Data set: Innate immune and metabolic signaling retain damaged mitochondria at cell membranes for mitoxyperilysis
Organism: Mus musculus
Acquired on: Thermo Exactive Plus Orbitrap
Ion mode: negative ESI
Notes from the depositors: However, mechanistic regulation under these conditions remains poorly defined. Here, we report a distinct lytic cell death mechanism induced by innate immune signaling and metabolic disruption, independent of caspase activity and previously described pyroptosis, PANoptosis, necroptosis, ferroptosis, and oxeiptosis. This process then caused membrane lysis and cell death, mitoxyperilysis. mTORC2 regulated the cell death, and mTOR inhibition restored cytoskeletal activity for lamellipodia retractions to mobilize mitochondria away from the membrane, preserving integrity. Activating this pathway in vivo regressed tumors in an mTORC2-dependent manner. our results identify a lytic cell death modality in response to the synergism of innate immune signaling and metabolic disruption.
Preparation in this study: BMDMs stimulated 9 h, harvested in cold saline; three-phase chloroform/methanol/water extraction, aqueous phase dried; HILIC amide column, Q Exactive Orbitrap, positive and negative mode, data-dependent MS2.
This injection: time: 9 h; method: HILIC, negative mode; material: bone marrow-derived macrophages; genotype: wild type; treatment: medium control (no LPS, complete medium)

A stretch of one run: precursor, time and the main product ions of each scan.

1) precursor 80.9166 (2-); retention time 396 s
mz <- c(80.9166)
intensity <- c(100.0)

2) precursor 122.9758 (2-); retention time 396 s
mz <- c(64.9698, 79.9571, 94.9809, 122.9759)
intensity <- c(2.2, 59.9, 52.0, 100.0)

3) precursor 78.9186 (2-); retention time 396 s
mz <- c(78.9186)
intensity <- c(100.0)

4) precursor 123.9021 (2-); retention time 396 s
mz <- c(74.1057, 79.9571, 94.9808, 95.9803, 95.9842, 123.9022)
intensity <- c(0.7, 1.8, 0.9, 0.7, 0.8, 100.0)

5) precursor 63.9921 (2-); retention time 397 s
mz <- c(63.9921)
intensity <- c(100.0)

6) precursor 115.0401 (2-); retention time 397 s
mz <- c(71.0135, 71.0499, 97.0295, 97.9313, 115.0402)
intensity <- c(13.9, 100.0, 10.9, 9.3, 62.4)

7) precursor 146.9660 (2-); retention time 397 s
mz <- c(61.9879, 146.9662)
intensity <- c(100.0, 3.4)

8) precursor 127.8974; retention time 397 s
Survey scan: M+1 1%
mz <- c(62.0006, 72.0684, 127.8975)
intensity <- c(0.7, 0.8, 100.0)

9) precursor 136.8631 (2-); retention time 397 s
mz <- c(59.1028, 64.9698, 66.4909, 75.2855, 79.9571, 85.5085, 85.5794, 88.9637, 89.7352, 93.0346, 97.9178, 129.8337, 136.8630)
intensity <- c(0.5, 1.0, 0.6, 0.6, 5.9, 0.5, 0.5, 0.6, 0.5, 9.1, 0.7, 0.6, 100.0)

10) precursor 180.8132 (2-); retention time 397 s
mz <- c(51.5430, 64.9618, 65.1052, 72.0321, 74.4610, 75.2289, 76.4322, 78.9188, 80.9166, 82.1100, 92.6629, 119.8765, 151.0279, 180.8132)
intensity <- c(0.6, 0.7, 0.7, 0.7, 0.7, 0.6, 0.6, 2.4, 8.6, 0.6, 0.7, 0.8, 0.7, 100.0)

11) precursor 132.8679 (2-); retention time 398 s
mz <- c(132.8680, 132.9292)
intensity <- c(100.0, 0.7)

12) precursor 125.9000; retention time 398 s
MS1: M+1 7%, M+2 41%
mz <- c(125.8999, 125.9290)
intensity <- c(100.0, 9.6)
